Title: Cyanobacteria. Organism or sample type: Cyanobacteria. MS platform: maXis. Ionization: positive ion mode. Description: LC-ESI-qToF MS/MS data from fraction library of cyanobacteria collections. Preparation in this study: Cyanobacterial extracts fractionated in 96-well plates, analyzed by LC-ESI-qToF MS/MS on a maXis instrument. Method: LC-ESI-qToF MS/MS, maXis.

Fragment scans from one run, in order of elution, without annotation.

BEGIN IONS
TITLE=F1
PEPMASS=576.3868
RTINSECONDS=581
158.961 79
159.084 99
210.124 122
222.962 79
272.147 71
302.218 75
325.225 73
333.185 79
349.179 77
351.712 94
358.220 77
371.028 77
385.258 88
425.365 75
441.291 82
462.305 88
470.539 103
472.336 73
505.434 88
506.338 75
507.354 80
508.992 82
511.378 94
537.412 86
539.365 84
551.227 73
565.388 75
573.373 77
573.447 746
573.910 99
574.003 77
574.388 84
574.451 225
574.513 109
574.843 112
576.384 999
END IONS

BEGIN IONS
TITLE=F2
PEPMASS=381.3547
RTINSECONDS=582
100.988 69
107.086 72
109.100 58
121.101 55
133.102 130
137.130 54
143.079 54
145.101 108
147.119 86
157.103 64
158.966 55
159.117 78
163.150 64
187.148 60
190.166 71
197.133 57
199.148 105
211.207 60
215.059 84
215.182 58
219.208 54
227.201 55
229.192 61
247.245 64
263.163 58
263.279 72
273.264 65
275.266 68
284.247 77
316.309 57
328.311 65
363.436 62
364.305 65
379.285 213
379.328 67
381.352 999
END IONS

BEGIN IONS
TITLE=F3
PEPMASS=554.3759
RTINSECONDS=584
98.037 101
125.064 87
144.074 79
163.117 75
175.108 86
199.117 69
216.922 108
226.953 67
240.130 70
257.203 70
274.157 82
295.107 84
357.174 87
383.328 67
401.308 67
401.342 67
411.228 67
418.951 75
420.896 72
423.759 69
437.250 79
451.257 77
480.078 81
484.277 72
506.401 69
513.383 79
514.290 67
521.380 69
523.563 82
529.302 69
543.882 87
551.354 173
551.881 84
552.350 200
552.498 72
554.370 999
END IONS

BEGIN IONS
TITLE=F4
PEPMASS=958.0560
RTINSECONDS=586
157.996 93
160.939 88
181.059 86
251.999 96
270.991 86
278.882 200
280.881 204
282.009 94
336.929 138
338.169 91
352.976 116
359.919 152
361.918 163
363.915 232
376.951 268
378.948 392
379.019 101
380.943 246
390.945 99
438.949 89
456.233 91
495.317 88
514.045 108
558.375 88
601.164 620
603.160 999
604.163 487
605.155 553
606.161 199
628.167 103
630.169 128
631.165 86
632.188 111
940.034 91
953.584 125
956.050 157
END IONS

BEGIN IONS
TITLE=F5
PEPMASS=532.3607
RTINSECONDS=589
103.055 68
109.102 78
122.102 68
144.081 76
148.042 91
190.090 76
192.065 76
199.167 76
210.156 68
223.126 76
233.173 85
254.165 71
284.298 66
292.182 70
313.262 66
331.177 73
331.227 70
353.218 83
356.817 162
364.308 259
364.817 152
367.320 73
395.238 93
398.915 66
424.324 81
459.299 103
521.374 81
529.324 91
529.379 109
529.815 71
529.877 93
530.310 70
530.372 126
530.530 98
532.358 999
END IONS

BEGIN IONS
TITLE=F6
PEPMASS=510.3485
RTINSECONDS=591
119.091 61
166.098 58
210.110 68
221.121 56
253.186 65
257.145 65
276.150 65
278.217 65
313.195 56
338.260 68
351.201 59
364.203 82
410.160 63
415.216 56
431.998 75
432.321 115
433.321 70
439.283 61
441.270 109
452.251 58
469.352 61
471.105 84
471.801 58
475.338 67
480.255 56
491.370 57
499.364 67
507.330 200
507.362 81
507.398 125
507.809 88
508.337 172
508.413 64
508.547 504
508.848 56
510.343 999
END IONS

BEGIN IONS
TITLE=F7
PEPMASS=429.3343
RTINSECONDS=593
131.087 58
131.956 51
135.120 66
139.154 74
149.128 47
152.156 52
159.079 46
175.098 56
180.032 55
187.111 54
191.114 67
199.110 52
201.041 49
210.765 62
226.952 67
232.144 56
235.237 46
241.214 49
243.136 58
246.230 46
251.125 70
293.220 46
294.940 59
305.197 60
310.167 62
311.295 50
395.326 51
399.288 54
409.306 49
410.337 46
410.365 49
415.261 46
415.294 63
424.886 56
427.353 225
429.330 999
END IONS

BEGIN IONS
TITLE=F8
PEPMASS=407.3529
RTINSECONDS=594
67.947 34
133.982 38
159.126 47
163.119 43
168.084 39
172.117 37
175.103 37
177.128 50
195.182 38
202.989 44
211.146 42
220.134 35
227.120 36
228.207 49
237.167 35
241.219 40
261.262 35
268.963 36
270.975 54
273.949 37
293.244 53
303.229 46
305.287 36
327.093 42
338.246 35
340.672 36
341.240 72
349.195 37
359.240 42
364.229 37
374.739 38
391.338 39
392.336 49
405.178 60
405.264 54
407.349 999
END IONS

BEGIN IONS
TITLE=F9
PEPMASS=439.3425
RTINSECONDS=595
133.099 42
134.102 47
153.095 35
159.119 67
163.112 42
183.113 37
197.133 39
211.149 50
213.123 34
221.130 51
268.307 39
275.169 45
305.058 40
368.319 34
388.727 40
395.330 35
401.298 35
406.701 53
418.336 44
421.202 33
421.374 40
422.313 38
429.500 53
436.209 30
437.234 286
437.318 51
437.400 47
439.340 999
END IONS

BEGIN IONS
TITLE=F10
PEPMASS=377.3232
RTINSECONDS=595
91.054 40
97.078 54
105.068 43
111.116 39
121.105 71
122.108 44
123.117 37
125.135 44
131.084 45
135.118 37
142.083 42
143.084 41
145.095 44
147.118 41
149.019 38
149.135 36
151.076 45
157.101 296
159.118 69
171.116 40
171.171 40
195.115 37
223.149 36
226.950 42
252.182 46
254.193 42
259.172 45
286.169 44
294.233 83
308.246 38
337.105 47
375.132 63
375.172 59
375.248 181
375.364 52
377.319 999
END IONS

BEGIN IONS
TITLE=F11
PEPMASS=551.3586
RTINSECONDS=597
143.987 112
145.101 81
157.099 85
186.086 81
187.149 102
205.891 123
230.182 81
272.192 81
279.166 117
280.978 83
333.141 83
356.335 98
370.188 87
374.268 94
377.211 100
413.275 94
415.300 83
416.737 137
430.332 94
441.302 96
452.135 85
465.308 83
482.265 85
485.853 87
488.331 117
493.545 110
504.444 137
520.375 96
521.333 96
534.554 92
548.354 100
548.457 106
549.317 85
549.397 202
549.435 94
551.351 999
END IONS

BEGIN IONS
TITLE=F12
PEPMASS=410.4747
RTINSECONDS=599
135.122 77
147.038 68
147.091 58
151.112 58
152.151 81
157.105 61
193.158 77
197.155 92
207.207 65
211.147 82
213.162 58
215.170 74
217.089 56
217.159 84
219.174 61
227.186 68
229.164 68
245.064 63
251.179 65
254.209 90
289.288 69
295.258 77
313.258 63
344.244 58
362.882 71
370.212 63
371.205 77
371.285 68
391.340 56
393.350 77
394.352 77
407.235 56
408.268 58
408.323 77
408.368 74
410.471 999
END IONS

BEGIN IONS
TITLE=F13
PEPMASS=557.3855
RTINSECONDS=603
58.058 23
121.103 22
123.117 21
156.099 22
158.976 24
173.003 29
183.118 26
213.210 24
215.135 25
216.926 27
269.227 24
270.191 26
282.087 29
299.206 26
301.213 24
316.189 29
355.195 28
355.923 23
357.133 25
380.334 24
380.815 21
385.310 28
391.112 23
391.242 24
476.584 28
496.416 33
499.346 22
517.182 24
540.508 22
554.267 22
554.386 76
554.546 22
555.258 24
555.394 59
555.870 60
557.382 999
END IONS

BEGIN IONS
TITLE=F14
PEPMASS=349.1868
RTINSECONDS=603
105.070 73
145.093 84
162.898 73
171.124 109
173.137 79
198.134 80
200.024 70
221.228 66
233.088 97
244.861 70
293.298 88
295.696 66
305.187 91
324.210 93
347.141 77
347.175 120
347.213 54
347.262 50
349.185 999
END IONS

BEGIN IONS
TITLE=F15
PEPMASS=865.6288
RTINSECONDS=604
117.088 88
186.076 116
194.938 92
197.982 123
245.173 90
249.906 116
252.881 97
319.139 94
319.221 92
325.064 99
330.174 105
331.064 92
333.175 97
333.954 116
339.293 86
361.262 86
362.925 149
379.927 86
387.218 97
389.861 94
420.333 123
430.903 121
435.139 108
452.209 108
455.273 116
544.990 86
555.304 99
557.373 121
644.290 94
646.782 125
660.421 94
687.487 125
803.623 94
861.548 145
863.537 110
865.618 999
END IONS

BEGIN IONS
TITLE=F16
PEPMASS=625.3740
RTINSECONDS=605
109.100 60
117.091 65
122.908 55
157.072 54
178.049 62
191.120 90
233.160 64
257.193 55
289.779 57
295.237 55
311.296 55
329.246 65
341.209 57
390.227 77
399.212 54
415.346 55
420.882 60
437.325 71
496.389 54
497.354 91
530.479 57
534.428 57
556.135 62
557.380 999
558.382 425
559.381 155
560.404 54
561.374 62
575.401 54
605.047 68
621.522 102
622.394 81
622.510 62
623.321 71
623.381 107
625.371 529
END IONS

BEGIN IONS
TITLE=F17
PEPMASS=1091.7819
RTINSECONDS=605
197.038 34
226.954 31
270.983 36
292.175 29
304.926 28
315.301 30
339.315 36
351.186 29
375.206 31
381.076 31
415.050 34
415.358 29
420.890 39
427.305 30
437.396 38
439.170 28
474.354 29
491.269 34
491.384 36
494.565 51
523.295 32
523.604 29
555.375 35
557.382 999
558.386 448
559.386 95
561.384 31
562.384 29
569.389 29
571.380 30
575.397 90
576.396 45
612.381 35
697.278 29
1089.735 30
1091.776 160
END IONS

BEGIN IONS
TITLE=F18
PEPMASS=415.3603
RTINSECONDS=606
92.067 32
123.119 56
125.061 30
133.101 32
135.085 36
145.104 27
147.081 33
151.152 27
157.050 30
159.119 37
161.133 27
169.106 36
173.100 28
177.129 28
187.147 53
201.120 30
201.162 47
214.173 39
229.156 31
231.220 33
245.192 35
261.188 36
273.186 45
275.238 34
281.900 30
305.674 27
317.290 27
339.304 28
349.189 31
357.818 28
395.359 34
397.342 57
413.165 33
413.260 119
413.356 28
415.358 999
END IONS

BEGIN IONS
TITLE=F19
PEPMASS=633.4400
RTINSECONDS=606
81.021 60
123.106 68
131.089 74
147.123 62
158.962 62
226.952 160
231.099 55
232.153 56
267.207 54
289.153 60
298.226 82
328.228 76
335.259 95
336.280 74
356.092 56
362.927 146
375.256 60
381.931 56
407.372 59
409.274 56
427.120 54
430.910 118
502.401 58
506.365 54
541.396 56
563.413 54
566.359 59
566.885 58
569.311 76
584.290 55
585.652 58
630.066 59
630.480 144
631.446 231
631.479 84
633.433 999
END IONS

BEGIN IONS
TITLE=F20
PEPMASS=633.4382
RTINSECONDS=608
129.989 44
133.088 33
137.056 35
143.105 39
158.966 90
179.117 39
184.064 34
226.953 75
247.193 38
253.133 37
261.136 49
309.186 38
362.928 120
364.936 39
377.197 44
381.262 39
385.227 36
416.405 39
430.910 116
458.156 34
477.335 38
488.388 37
497.316 35
547.073 38
565.118 39
569.309 39
569.380 86
617.421 34
629.429 39
630.475 109
630.562 37
631.434 55
631.471 54
631.532 34
631.564 64
633.433 999
END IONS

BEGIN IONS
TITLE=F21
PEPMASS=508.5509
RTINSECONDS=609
107.974 83
132.989 111
142.989 99
150.104 106
155.066 95
158.971 109
171.100 83
177.118 99
184.029 88
221.136 102
243.119 95
250.092 102
256.260 92
260.208 83
272.134 92
284.294 79
299.178 90
311.286 81
340.353 134
368.250 95
371.837 88
373.204 88
463.799 104
469.352 109
470.363 118
471.101 178
478.466 99
487.390 97
496.801 104
499.341 120
499.853 81
505.434 201
505.809 95
506.420 199
508.547 999
END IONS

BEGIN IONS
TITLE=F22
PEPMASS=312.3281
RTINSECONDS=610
107.968 20
109.100 22
112.126 32
129.987 20
133.102 22
143.032 19
144.138 21
146.959 21
149.063 20
156.998 25
158.966 19
174.937 18
183.064 20
213.103 18
238.188 29
240.229 19
242.932 22
253.252 18
273.992 24
275.206 18
297.244 21
302.184 24
310.138 29
310.208 20
310.311 29
310.346 18
312.327 999
END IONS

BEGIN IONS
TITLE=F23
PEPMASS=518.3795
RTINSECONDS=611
106.072 74
107.972 71
158.963 79
171.080 71
172.117 79
226.954 138
238.063 77
241.124 80
244.924 69
245.154 75
249.068 193
302.132 71
305.131 467
306.132 178
312.126 69
319.989 79
353.117 79
353.349 87
361.192 999
362.193 252
381.328 74
382.328 87
413.415 84
417.252 236
418.255 117
422.977 95
473.318 925
474.324 395
475.323 135
485.298 90
497.357 84
502.422 71
515.345 85
516.362 95
516.514 143
518.373 281
END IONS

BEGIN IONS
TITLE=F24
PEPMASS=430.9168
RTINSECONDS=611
115.980 84
158.968 80
161.133 94
163.148 74
174.099 76
185.040 102
186.138 76
189.123 100
215.144 96
221.133 72
226.952 999
227.955 88
239.181 72
252.875 90
293.183 96
295.935 84
304.110 74
307.175 84
311.287 125
313.161 74
362.182 135
362.916 123
389.854 98
391.313 98
393.287 84
393.349 78
396.831 104
411.369 90
412.363 100
415.245 90
428.349 127
429.172 94
429.232 76
429.290 141
429.315 157
429.370 215
END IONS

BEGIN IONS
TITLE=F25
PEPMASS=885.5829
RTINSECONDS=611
137.954 44
185.891 52
195.132 45
297.121 45
301.137 47
303.164 41
306.029 51
308.897 48
326.080 51
333.807 49
383.196 49
413.266 371
414.269 278
415.176 64
430.907 62
436.319 41
443.317 46
454.404 42
467.532 48
494.569 433
494.740 49
495.299 999
495.565 106
496.303 422
496.392 55
496.564 59
497.303 108
504.951 51
531.300 43
540.795 43
566.909 42
746.825 41
881.595 45
882.511 43
883.636 57
885.572 42
END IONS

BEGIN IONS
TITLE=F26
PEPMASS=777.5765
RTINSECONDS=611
117.071 99
121.064 93
174.806 78
207.145 112
207.173 78
213.173 110
224.057 85
226.947 127
233.915 112
246.115 114
259.163 78
270.974 80
301.178 106
351.213 97
379.121 83
391.266 82
393.297 82
413.264 209
414.268 173
415.263 95
416.374 87
425.325 95
430.986 89
444.130 89
465.224 82
466.379 78
469.297 78
493.472 106
494.555 87
495.557 87
497.299 78
647.446 78
670.456 89
773.503 83
775.523 91
777.566 999
END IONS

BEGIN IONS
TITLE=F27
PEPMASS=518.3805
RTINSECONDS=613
90.995 396
107.968 420
172.112 357
197.002 412
217.148 420
225.081 373
226.983 317
243.942 579
249.039 317
270.311 325
271.072 341
287.166 301
319.153 365
321.333 420
361.181 325
367.099 325
367.373 357
374.224 325
381.297 309
381.336 349
383.928 444
414.374 333
415.152 325
415.245 357
417.255 373
451.373 999
454.331 325
472.354 325
474.339 357
479.352 500
485.802 389
515.247 341
515.438 444
516.358 452
516.419 468
518.387 484
END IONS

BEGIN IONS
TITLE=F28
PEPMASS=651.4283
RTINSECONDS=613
105.074 55
123.049 32
129.077 29
133.104 29
145.100 28
149.135 32
155.087 39
157.104 30
159.126 27
161.100 53
171.117 49
173.063 34
181.096 39
195.079 28
199.113 29
200.150 27
209.134 33
220.134 28
224.152 31
226.945 45
227.146 70
255.138 42
267.173 37
303.232 32
336.263 27
353.174 55
395.184 200
396.187 101
413.197 45
418.291 30
591.398 40
633.421 27
635.380 46
648.449 29
649.452 42
651.420 999
END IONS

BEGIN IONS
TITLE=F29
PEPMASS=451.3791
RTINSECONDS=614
122.097 51
132.043 68
161.125 59
163.078 50
164.147 58
173.134 60
295.192 55
298.280 55
315.134 54
329.173 51
335.189 52
340.162 62
381.335 165
391.280 56
393.215 49
395.363 54
413.268 144
413.308 64
414.259 47
419.243 54
448.293 55
448.417 41
449.197 50
449.265 47
449.331 70
449.360 50
449.407 50
451.374 999
END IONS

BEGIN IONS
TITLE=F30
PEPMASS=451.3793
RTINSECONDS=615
158.046 73
182.900 52
234.188 63
240.978 87
261.149 47
287.273 55
333.275 51
351.286 51
363.731 59
381.300 48
381.333 49
387.284 55
413.264 254
413.341 69
413.389 61
433.284 59
434.387 55
448.441 69
449.289 49
449.445 52
451.373 999
END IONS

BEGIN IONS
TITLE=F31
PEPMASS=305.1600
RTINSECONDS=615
113.084 65
153.127 78
233.993 62
257.190 69
303.104 129
305.158 999
END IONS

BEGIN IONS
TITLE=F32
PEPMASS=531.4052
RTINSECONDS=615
148.119 60
171.030 63
171.061 55
185.089 61
210.990 66
226.137 70
226.949 55
251.147 60
260.937 60
280.175 64
293.134 58
317.307 64
331.172 55
332.288 70
333.159 54
389.216 61
394.878 63
399.207 55
402.310 58
405.259 74
427.258 55
451.379 64
460.232 70
462.424 66
484.447 61
497.426 73
500.804 79
514.423 60
528.395 55
529.275 79
529.323 112
529.382 79
529.745 54
529.814 156
529.873 54
531.398 999
END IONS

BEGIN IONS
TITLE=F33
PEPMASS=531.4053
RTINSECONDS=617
101.060 105
106.111 83
112.049 67
147.050 104
158.955 71
162.059 79
165.146 66
173.099 85
215.100 71
235.142 90
254.141 98
256.074 67
279.114 81
293.124 72
297.062 76
314.245 97
314.287 76
331.169 71
342.194 102
362.922 116
365.179 85
387.366 104
405.266 72
408.786 76
412.346 76
459.319 71
460.369 72
468.331 86
484.447 79
488.384 72
489.435 79
498.425 79
529.313 143
529.382 166
529.807 93
531.400 999
END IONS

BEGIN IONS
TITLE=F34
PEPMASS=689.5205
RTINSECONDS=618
148.063 79
154.084 101
155.034 87
172.976 89
173.099 103
177.096 93
177.120 95
183.061 97
185.088 83
215.140 85
216.926 93
271.199 111
294.936 87
339.296 87
367.052 85
410.106 93
420.903 79
421.368 113
441.336 85
447.363 115
455.331 83
481.325 101
535.268 81
560.411 79
594.451 85
615.258 81
619.386 85
621.389 79
622.515 89
630.404 87
669.449 85
685.437 97
686.432 93
687.399 139
687.477 263
689.513 999
END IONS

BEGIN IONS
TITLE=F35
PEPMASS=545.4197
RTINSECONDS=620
142.060 73
153.029 73
158.998 83
191.111 81
201.165 81
201.899 98
211.126 85
221.138 100
243.949 85
246.183 85
256.185 81
259.127 73
266.053 98
294.161 83
312.227 90
333.163 115
339.982 85
350.254 77
389.295 102
403.239 79
419.266 146
455.778 106
458.841 85
477.708 100
479.328 83
481.264 113
481.364 77
503.305 77
503.431 96
505.397 96
542.117 77
542.423 102
543.336 108
543.400 596
543.879 88
545.415 999
END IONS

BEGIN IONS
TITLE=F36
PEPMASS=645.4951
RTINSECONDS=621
183.115 92
226.949 151
255.228 89
257.098 108
259.169 96
265.966 101
269.884 99
303.236 92
304.232 87
305.208 110
306.206 103
308.882 89
311.125 101
312.242 94
313.285 87
333.149 87
341.301 96
351.179 99
361.224 101
375.271 126
376.201 87
431.978 96
442.859 108
445.288 94
498.400 87
522.444 89
546.268 94
566.899 87
624.539 87
634.850 92
642.430 186
643.355 94
643.375 112
643.428 133
643.514 87
645.489 999
END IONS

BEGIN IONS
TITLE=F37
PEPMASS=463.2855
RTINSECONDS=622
137.138 999
155.141 571
189.090 464
196.098 416
226.219 595
226.956 452
242.287 559
259.009 476
273.113 666
317.091 547
324.852 559
324.877 464
331.260 488
341.305 500
364.192 476
393.210 428
398.187 524
410.265 547
425.255 488
443.384 440
452.272 476
461.279 416
461.359 535
461.389 405
END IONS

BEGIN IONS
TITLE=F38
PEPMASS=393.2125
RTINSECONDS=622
97.101 70
105.074 106
106.949 66
123.117 111
129.071 83
145.100 68
149.026 176
157.101 131
158.119 81
165.159 74
184.889 66
185.132 59
197.155 81
229.191 70
247.080 66
255.215 79
283.941 74
293.233 86
326.938 66
377.220 68
377.344 97
380.031 102
390.268 72
391.194 66
391.337 75
393.208 999
END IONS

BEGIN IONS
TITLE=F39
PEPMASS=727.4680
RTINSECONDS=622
124.078 99
195.068 107
222.181 82
246.177 82
255.098 74
273.146 80
273.195 91
283.288 118
295.196 78
295.230 76
335.206 82
336.199 74
345.249 97
367.148 76
377.290 91
377.317 99
387.120 74
394.254 89
398.219 99
430.903 91
447.911 76
456.841 84
459.336 88
477.339 89
521.243 89
608.879 82
683.397 80
685.426 89
687.455 137
723.381 84
723.464 152
724.363 126
725.388 135
725.555 150
725.636 78
727.458 999
END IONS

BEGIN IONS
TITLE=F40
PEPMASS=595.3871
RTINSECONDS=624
110.064 90
115.116 74
175.148 72
184.897 87
200.100 83
224.092 98
226.960 129
227.958 83
239.046 68
264.271 70
273.149 72
282.311 78
288.148 72
309.188 74
340.258 79
389.854 68
391.903 90
439.229 68
439.412 68
446.796 74
450.319 72
463.281 78
505.268 89
520.617 79
525.283 205
525.354 115
528.382 78
561.355 83
563.871 79
579.432 76
588.399 72
592.418 76
593.370 103
593.403 155
593.523 122
595.379 999
END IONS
